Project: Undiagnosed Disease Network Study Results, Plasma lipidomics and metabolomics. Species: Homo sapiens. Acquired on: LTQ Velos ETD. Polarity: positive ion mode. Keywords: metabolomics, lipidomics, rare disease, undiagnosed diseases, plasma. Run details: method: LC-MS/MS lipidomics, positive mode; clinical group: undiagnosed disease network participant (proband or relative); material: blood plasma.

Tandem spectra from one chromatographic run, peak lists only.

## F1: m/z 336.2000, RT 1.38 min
strong (>30%): 318.2009 319.1559
medium (5-30%): 97.0972 99.1104 101.0375 123.1250 131.0173 137.0869 164.1105 204.1969 222.0766 248.1610 276.2162 278.1744 290.2629 292.3039 300.2572 301.2252

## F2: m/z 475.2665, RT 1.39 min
strong (>30%): 459.2359
medium (5-30%): 111.1432 113.0659 123.0505 157.1479 346.2278 399.2260 416.3289 441.2342 458.3849
weak (<5%): 137.1254 139.1204 169.1375 181.1581 215.0202 401.2028 413.2926 457.3074

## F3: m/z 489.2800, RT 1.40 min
strong (>30%): 471.3068 472.2485 480.8378 489.2794
medium (5-30%): 269.1991 359.2814 369.2281 391.1001 401.1584 415.2253 429.3145 431.2240 454.2760
weak (<5%): 156.8939 197.1824 329.3037 412.3068 445.3103

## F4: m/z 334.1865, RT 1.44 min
strong (>30%): 316.2346 317.1426
medium (5-30%): 97.0572 101.0988 111.1048 113.0547 115.1495 123.1642 141.1484 149.1232 157.0996 167.1134 169.1349 171.0991 257.3097 274.0852 283.2486 299.2029

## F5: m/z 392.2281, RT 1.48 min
strong (>30%): 357.2119 374.2047 375.2050
medium (5-30%): 97.0824 99.1343 111.0909 113.0430 115.0139 123.0493 127.0479 141.1132 157.1425 169.1644 262.1243 279.1651 329.2495 332.2638 341.1697

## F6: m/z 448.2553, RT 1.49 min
strong (>30%): 318.1641 430.4301 431.2118
medium (5-30%): 97.0733 99.0311 109.0965 113.1040 115.0447 123.0671 141.1273 157.0075 169.0418 225.2076 371.2708 381.2851 385.2959 403.2790 413.1836

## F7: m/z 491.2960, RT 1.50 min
strong (>30%): 362.3023 457.3249 474.3849 475.3335
medium (5-30%): 112.9920 123.1582 141.0995 157.0299 227.1261 248.0721 287.2271 404.3182 415.2527 429.2864 432.1946 441.1717 456.5324 473.4231

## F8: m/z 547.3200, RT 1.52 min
strong (>30%): 417.2721 487.2213 512.3560 528.6235 529.3134 530.2905
medium (5-30%): 285.2262 341.3132 374.3048 415.1813 427.1542 449.1227 459.3147 473.3049 489.4417 503.2766 511.3053 538.7380

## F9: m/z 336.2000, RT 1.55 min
strong (>30%): 318.2329 319.2117
medium (5-30%): 99.1185 113.0704 115.0853 123.1475 131.1319 137.1512 159.0948 218.1118 222.1297 247.1728 248.1690 274.3199 276.2725 290.3036 292.2227 300.2647

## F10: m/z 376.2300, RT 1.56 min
strong (>30%): 157.0575 359.0687
medium (5-30%): 99.0602 111.0897 113.0926 169.1629 341.1949
weak (<5%): 101.0947 115.1127 123.1471 125.1417 141.0946 171.1721 185.2067 229.1585 246.2548 299.1490 331.2661

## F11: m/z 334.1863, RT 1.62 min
strong (>30%): 101.0850 316.1583 317.1194
medium (5-30%): 97.0729 99.0843 109.0513 111.0087 113.0675 115.0721 123.0810 149.0192 155.0520 157.1181 167.1120 169.1362 171.1115 274.2622 299.1327

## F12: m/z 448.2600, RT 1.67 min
strong (>30%): 318.2584 413.2456 430.4042 431.1856
medium (5-30%): 97.1138 98.9928 109.0867 111.1018 113.1243 115.0373 123.0847 141.0904 157.0513 169.1503 187.1031 204.0211 371.1113 403.1606

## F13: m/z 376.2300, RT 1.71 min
strong (>30%): 99.0063 157.0255 341.0867 359.1574
medium (5-30%): 97.0637 111.1344 113.1479 115.0233 123.1325 171.1514 299.1374 331.1932 358.1360
weak (<5%): 109.0645 141.1394 301.1911 313.1587 316.0978

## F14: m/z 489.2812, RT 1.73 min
strong (>30%): 471.2497 472.2906 480.9662 489.2826
medium (5-30%): 255.1733 288.9308 331.2752 359.2640 369.2283 391.1784 401.1818 429.3544 431.1730 443.3023 445.2252 453.3103 454.3546
weak (<5%): 283.0691

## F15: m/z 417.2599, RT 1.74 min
strong (>30%): 401.2158
medium (5-30%): 96.9992 99.0743 113.1197 123.1421 157.0572 341.2130 358.2257 373.3040 383.1650 400.2976
weak (<5%): 111.0586 115.0941 169.1579 195.1945 288.1964 355.3073 382.2424

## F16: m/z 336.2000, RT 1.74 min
strong (>30%): 95.0851 97.0641 99.0434 101.0595 115.0752 131.0710 135.0221 162.1289 164.1076 186.8501 218.1526 318.2131

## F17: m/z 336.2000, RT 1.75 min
strong (>30%): 318.2014 319.1087
medium (5-30%): 95.0981 101.1406 131.0927 204.2571 206.1518 222.1613 236.2649 245.2946 248.2108 276.2883 278.1964 285.1820 290.2880 294.1943 301.3304 308.3385

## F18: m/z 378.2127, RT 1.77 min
strong (>30%): 97.1065 99.0193 101.0340 111.0743 113.0213 115.0808 137.0517 141.0760 157.1138 248.0768 343.1796 360.2544 361.2409
medium (5-30%): 130.9852 171.2121 231.1899 327.2505 332.9047

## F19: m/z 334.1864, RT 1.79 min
strong (>30%): 101.1087 316.1941 317.1543
medium (5-30%): 97.0670 99.0901 109.1277 111.1249 113.1285 115.1357 125.1378 149.1473 157.1309 167.1229 171.0841 204.0837 289.3267 299.1854 306.2606

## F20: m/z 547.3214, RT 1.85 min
strong (>30%): 417.2461 512.3972 529.5105 530.4512
medium (5-30%): 359.3290 374.2437 447.3244 449.0768 459.3762 470.4543 471.3630 473.4103 487.2767 489.3825 502.6938 503.4561 528.7193 538.6587

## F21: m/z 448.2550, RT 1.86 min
strong (>30%): 318.2431 431.1888
medium (5-30%): 97.0259 98.9917 111.0500 113.0760 115.0460 123.1002 125.0229 141.0864 157.0059 169.1313 371.2342 381.2804 385.2039 413.1541 430.3362 448.2549

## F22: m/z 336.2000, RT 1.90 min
strong (>30%): 318.2241 319.2499
medium (5-30%): 97.1295 99.1273 112.9631 115.1293 124.0703 131.0721 157.1888 159.1847 169.1964 180.1606 181.1776 189.0525 222.1724 269.2277 276.2318 290.1870

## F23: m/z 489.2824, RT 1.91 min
strong (>30%): 429.2725 471.2687 472.3396 480.8010
medium (5-30%): 329.1536 359.2887 369.1689 385.1161 391.1430 401.2011 413.2692 425.3104 426.5189 431.2747 453.4299 454.2495 457.3135 481.4030

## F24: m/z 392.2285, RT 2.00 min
strong (>30%): 374.3096 375.1746
medium (5-30%): 97.0529 99.0504 111.0718 113.1160 115.1013 123.0547 127.1137 157.0307 167.0801 171.1503 278.1908 280.2901 329.2887 332.2987 357.2491 373.2969

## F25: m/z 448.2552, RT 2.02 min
strong (>30%): 318.1557 413.1106 430.1903 431.1584 448.2488
medium (5-30%): 97.0504 98.9935 111.0845 113.1094 115.0558 123.0316 125.0933 141.0685 157.0332 169.1517 187.0098 204.1636 371.1018

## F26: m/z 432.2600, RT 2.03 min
strong (>30%): 415.2667
medium (5-30%): 302.1968 355.2647 381.2175 397.2454 414.3530
weak (<5%): 97.1030 99.1378 111.0985 113.1221 123.1064 127.0795 141.1549 153.1507 157.0718 171.0116 369.1846 387.3704

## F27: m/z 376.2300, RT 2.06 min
strong (>30%): 99.0494 157.0094 341.1916 359.1725
medium (5-30%): 111.1515 113.0635 115.0849 123.0993 141.1057 169.0273 246.2559 299.1021 358.1666 376.2327
weak (<5%): 153.1210 167.1542 331.3045 340.3024

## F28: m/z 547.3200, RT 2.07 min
strong (>30%): 417.3346 487.2133 512.3702 529.4653 530.3948 538.8834
medium (5-30%): 359.2368 374.2367 427.2488 433.3163 443.3334 449.0846 459.3586 489.2811 501.3198 503.3171 511.2133 528.6510

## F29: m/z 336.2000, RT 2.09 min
strong (>30%): 318.3048 319.1982
medium (5-30%): 97.1268 99.0746 101.1264 113.0185 115.0572 123.1430 131.1570 204.1338 222.2404 276.2814 278.2422 285.0734 290.2330 292.1487 300.2438 301.1543

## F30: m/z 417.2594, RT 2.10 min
strong (>30%): 401.2563
medium (5-30%): 97.1106 99.0310 113.1020 123.1574 139.0218 157.0949 341.1031 355.2650 358.2697 373.2007 383.2101 400.4349 409.4270
weak (<5%): 111.0917 141.1062 155.1421 330.2891

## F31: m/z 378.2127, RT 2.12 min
strong (>30%): 101.0857 111.0708 113.0013 123.0382 141.1308 157.1130 248.0517 333.1403 343.1251 360.2235 361.2173
medium (5-30%): 131.1091 137.1337 155.1485 159.1870 231.0794 290.1340 318.2074

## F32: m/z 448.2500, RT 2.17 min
strong (>30%): 318.1428 413.1842 431.1733
medium (5-30%): 97.0914 99.0998 109.1340 111.1010 113.0198 115.0008 123.0114 140.9429 157.0849 169.0506 187.1379 204.0963 371.1664 397.1923 430.2289

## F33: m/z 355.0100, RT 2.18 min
strong (>30%): 355.0121
medium (5-30%): 247.0929 294.9909 309.0065
weak (<5%): 123.0416 143.0816 160.0609 181.0847 209.0781 223.0942 229.0832 239.0015 251.0007 265.0165 267.1213 293.0119 311.0221 337.0012

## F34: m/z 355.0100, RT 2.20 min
strong (>30%): 295.0152 309.0802 337.1740
medium (5-30%): 151.1344 183.0496 193.1915 195.1788 209.1613 223.1672 225.1863 251.0637 255.1804 267.1658 281.2066 293.0685 297.2149 319.2315 336.3382

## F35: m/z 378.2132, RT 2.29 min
strong (>30%): 369.3833
medium (5-30%): 97.0804 113.0211 115.0866 123.0565 141.0957 157.0735 236.7736 248.2324 273.8445 280.9658 316.7810 354.8088 360.2382 361.1266 370.3437
weak (<5%): 111.0712 343.2235

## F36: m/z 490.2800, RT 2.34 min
strong (>30%): 473.2629
medium (5-30%): 455.2486 481.4613
weak (<5%): 472.3401

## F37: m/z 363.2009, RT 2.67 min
strong (>30%): 104.9923 123.0416 128.9536 193.0839 209.0786 215.0769 275.1621 275.1985 303.1593
medium (5-30%): 133.9898 155.9014 177.0899 184.8473 249.1106 301.2159 303.1216 305.2091 345.2057

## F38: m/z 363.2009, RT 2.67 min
strong (>30%): 363.2057
medium (5-30%): 281.0816 303.2551 345.2009
weak (<5%): 123.1170 193.1720 207.2125 209.1387 215.1579 247.1576 249.2202 263.2725 275.2464 289.2932 305.1984 317.2469 327.2913 346.1183

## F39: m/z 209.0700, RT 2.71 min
strong (>30%): 191.0946 192.0710
medium (5-30%): 113.0343 149.1021 151.0722 163.1379 167.0883
weak (<5%): 103.1276 121.1354 123.1352 133.0471 135.1608 147.1541 165.1221

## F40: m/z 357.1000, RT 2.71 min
strong (>30%): 164.9207 186.9122 193.0950 215.0772 275.0867
medium (5-30%): 123.0420 128.9539 137.0575 181.0840 187.0340 197.0782 209.0786 225.0521 269.1370 274.9105 275.1232 283.1143 325.1184

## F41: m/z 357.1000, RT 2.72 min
strong (>30%): 187.0012 193.0845 209.1381 215.1870 225.1310 269.1771 275.1310 283.2531 297.1710 339.2747 348.7452
medium (5-30%): 123.0816 153.1115 181.2221 197.1009 227.2102 299.1397 340.2656

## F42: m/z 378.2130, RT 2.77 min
strong (>30%): 99.0303 360.2750 361.2029
medium (5-30%): 95.1108 97.0440 101.1295 109.1503 123.1560 131.0785 141.1564 157.0905 247.1101 248.2708 289.3594 290.3302 318.2528 334.3798 343.2130

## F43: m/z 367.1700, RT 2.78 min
strong (>30%): 367.1747
medium (5-30%): 123.0418 137.0576 193.0839 215.0772 237.1103 253.1051 265.1412 307.1518
weak (<5%): 179.0684 181.0839 203.0297 207.0999 209.0795 223.0949 279.1207 279.1574 285.0711

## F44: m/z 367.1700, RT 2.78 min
strong (>30%): 237.0931 367.1681
medium (5-30%): 123.0192 137.0009 193.0818 195.1396 251.1641 253.1102 265.1178 267.1069 279.2284 285.1110 293.1054 295.0995 307.1458 309.1844 321.1967 349.2245

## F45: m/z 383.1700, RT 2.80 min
strong (>30%): 122.9847 137.0101 251.0778 253.0840 295.1695 301.0568 323.2242 325.2087 365.1389
medium (5-30%): 179.0837 181.0428 193.0667 195.1561 209.1499 237.0639 267.1920 309.1240 347.2304

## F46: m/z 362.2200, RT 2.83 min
strong (>30%): 344.1734 345.1352
medium (5-30%): 97.0483 99.0402 111.0999 113.0561 115.1010 123.1313 157.1467 191.1845 215.0883 232.1732 275.1767 281.0358 302.0636 303.2170 316.2836 327.1971

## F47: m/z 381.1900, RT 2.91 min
strong (>30%): 321.1028 363.1894
medium (5-30%): 123.0238 137.0452 165.0407 179.1202 193.1530 209.0698 223.0631 237.1079 251.0919 267.1043 281.0992 293.1676 307.1971 323.1537 335.1895 345.2624

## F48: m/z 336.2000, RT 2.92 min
strong (>30%): 96.0475 97.0644 99.0437 101.0592 101.1274 115.0744 123.0804 131.0704 171.1659 182.8382 208.8972 253.1883 277.1431 318.2094
medium (5-30%): 192.9603 202.9387

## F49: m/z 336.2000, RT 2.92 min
strong (>30%): 318.2008 319.1169
medium (5-30%): 99.0298 113.0875 115.1334 131.0653 137.1006 141.0404 207.1617 222.2166 248.1546 276.1225 277.0309 290.3198 294.1449 300.2534 301.0654
weak (<5%): 111.0350

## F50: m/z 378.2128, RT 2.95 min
strong (>30%): 97.0672 99.0298 115.1243 123.0598 157.1412 248.1287 360.1212 361.2592
medium (5-30%): 101.0463 109.1120 111.0933 113.0449 125.1664 141.0728 142.1078 155.1759 318.3339 343.2849

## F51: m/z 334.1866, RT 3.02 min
strong (>30%): 316.1934 317.1017 334.1836
medium (5-30%): 101.0806 109.1434 113.0947 115.1343 123.1175 125.1121 157.1121 166.9936 169.0356 171.0986 298.2556 299.0864
weak (<5%): 99.1184 149.0543 276.2488

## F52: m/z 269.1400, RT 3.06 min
strong (>30%): 251.1422
medium (5-30%): 109.0579 123.0732 127.1064 137.0892 165.1995 169.1002 181.0941 191.1380 195.1912 209.1488 211.1263 223.2247 227.1778 233.2163
weak (<5%): 163.1627 237.2470 241.1899

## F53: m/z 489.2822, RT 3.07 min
strong (>30%): 471.2763 472.2953 480.8467
medium (5-30%): 123.0902 209.1934 271.0947 341.2141 357.0795 391.1037 401.3003 412.7608 429.2322 431.1395 443.4638 445.4077 453.2462 454.2640 481.4810

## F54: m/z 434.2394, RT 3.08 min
strong (>30%): 399.3054 416.3157 417.2096
medium (5-30%): 99.0800 109.1296 111.0879 113.0507 115.0535 123.1064 141.1087 157.1372 169.1725 171.0446 304.2612 371.2469 374.2842 383.3062 415.2294

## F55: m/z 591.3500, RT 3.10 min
strong (>30%): 461.2717 573.3521 574.4193
medium (5-30%): 285.3555 403.1925 405.3091 477.2291 491.3185 493.1430 497.4391 503.3657 515.3829 517.3323 531.2729 533.4136 545.4562 555.3613 556.3450

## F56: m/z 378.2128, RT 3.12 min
strong (>30%): 97.0485 99.1125 113.1451 115.0953 123.1532 141.0632 156.9904 248.0300 360.2373 361.1633
medium (5-30%): 101.0984 111.1327 139.0646 142.0582 231.1332 320.1190 342.2531 343.1373

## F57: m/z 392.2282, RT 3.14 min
strong (>30%): 113.0268 337.0314 357.2394 374.2919 375.2491 392.2279
medium (5-30%): 97.0721 101.0538 111.1311 115.1493 123.1295 127.1320 157.1477 171.1898 262.2159 315.2414 329.3091 356.3118

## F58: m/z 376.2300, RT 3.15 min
strong (>30%): 99.0405 157.1124 341.1534 359.1536
medium (5-30%): 97.0709 111.1001 113.1079 125.1566 169.1202 299.1563 313.1402 358.3332
weak (<5%): 115.0738 123.0761 127.0973 141.0551 316.1588 331.2633

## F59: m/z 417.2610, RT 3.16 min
strong (>30%): 401.1787
medium (5-30%): 97.0992 99.1302 113.1200 123.0954 157.0196 341.2209 355.2736 367.3219 373.2580 383.2232 400.2833
weak (<5%): 111.1131 115.0552 141.0640 299.3527 343.1064 358.3277

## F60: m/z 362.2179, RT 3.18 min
strong (>30%): 345.1469 362.2207
medium (5-30%): 95.1095 97.1207 99.1255 101.1094 111.1229 113.0537 115.0915 123.0127 141.0335 157.1534 285.2116 295.2427 303.0569 304.2473 327.1910 344.3449

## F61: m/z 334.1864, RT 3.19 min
strong (>30%): 169.1513 316.1096 317.1271
medium (5-30%): 97.1114 99.1124 101.0739 111.0174 113.0902 115.0633 123.0942 131.0464 149.0511 157.0942 167.0285 171.1001 274.1798 275.8682 299.1902

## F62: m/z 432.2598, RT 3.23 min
strong (>30%): 415.2252 416.2089
medium (5-30%): 123.1531 157.0204 261.2487 303.2109 320.9095 322.9367 345.3668 347.3228 373.1963 374.4131 375.2463 387.1386 388.2466 397.1872 398.2387
weak (<5%): 313.0981

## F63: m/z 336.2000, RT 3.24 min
strong (>30%): 93.1115 97.0646 99.0443 142.8395 164.1062 194.1807 217.2279 222.1488 250.8966 264.7227 285.2353 299.1255 318.1720 318.2108
medium (5-30%): 97.9406

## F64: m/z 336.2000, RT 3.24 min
strong (>30%): 277.2513 318.2113 319.2360
medium (5-30%): 101.0793 111.1477 115.0299 123.1041 137.1309 179.1157 222.2115 276.3279 278.2774 290.2580 294.2063 301.2983 308.1909
weak (<5%): 204.1935 206.1534

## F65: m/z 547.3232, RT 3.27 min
strong (>30%): 417.2634 529.2247 530.2169
medium (5-30%): 347.2645 359.2880 389.3122 415.1221 449.0563 459.4082 470.1995 473.2879 487.2615 489.2693 501.4326 503.3866 511.3290 512.3681 538.9513

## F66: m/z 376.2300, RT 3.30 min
strong (>30%): 99.0515 157.0338 341.2186 359.2109
medium (5-30%): 97.1064 111.1411 113.0879 115.1204 123.1495 169.0648 171.1474 299.1698 317.2932 331.2274 358.3760
weak (<5%): 215.1089 316.2117 357.4360

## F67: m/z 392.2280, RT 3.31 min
strong (>30%): 374.2511 375.2034
medium (5-30%): 97.1156 100.9954 111.1301 113.1131 115.0811 123.1338 125.0938 127.1429 157.0789 169.1251 262.2442 329.3055 332.3056 337.1286 356.2092 357.2070

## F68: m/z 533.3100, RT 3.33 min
strong (>30%): 515.2806 516.2787 524.8777
medium (5-30%): 328.8951 343.1576 403.2780 413.0390 433.2928 435.0277 445.2943 459.3554 473.1646 475.2191 487.3390 489.2882 498.3046 514.4404 527.5518

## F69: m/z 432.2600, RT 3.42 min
strong (>30%): 415.2434
medium (5-30%): 113.1042 302.2159 387.1547 397.2862 432.2639
weak (<5%): 97.0465 99.0355 111.1095 123.0735 125.0502 141.0816 157.0331 169.0261 171.1292 355.1540 369.1807 381.3107

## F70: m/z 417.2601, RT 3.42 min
strong (>30%): 401.1890
medium (5-30%): 341.1252 383.1667 400.2612
weak (<5%): 97.0818 99.0863 111.1269 113.0732 123.0794 157.0383 169.1858 343.2545 355.2091 358.2710 372.9978

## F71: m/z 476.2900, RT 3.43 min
strong (>30%): 459.2622
medium (5-30%): 113.0914 123.1289 157.0603 346.2378 399.2353 416.1648 441.2143 458.4571 476.2856
weak (<5%): 99.0916 109.1380 169.1318 215.0901 227.0543 232.1811 303.2272 413.2445

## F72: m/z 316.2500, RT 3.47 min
strong (>30%): 257.2122
medium (5-30%): 85.0482 155.1279 299.1410
weak (<5%): 239.1102 281.2093 298.2050

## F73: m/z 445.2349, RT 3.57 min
strong (>30%): 99.0434 123.0422 123.0805 123.1169 133.0865 149.0464 166.9647 169.0880 181.0842 183.0634 218.9110 255.1225 277.1249 313.1676 341.0204 341.1568 360.0152 360.2305

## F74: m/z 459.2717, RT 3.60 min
strong (>30%): 329.1393 403.3102 441.2096 442.2136
medium (5-30%): 123.0179 181.0753 253.1548 255.1424 269.1637 313.1828 361.2858 371.2441 385.3214 399.1784 401.3296 413.2275 423.2238 424.2977
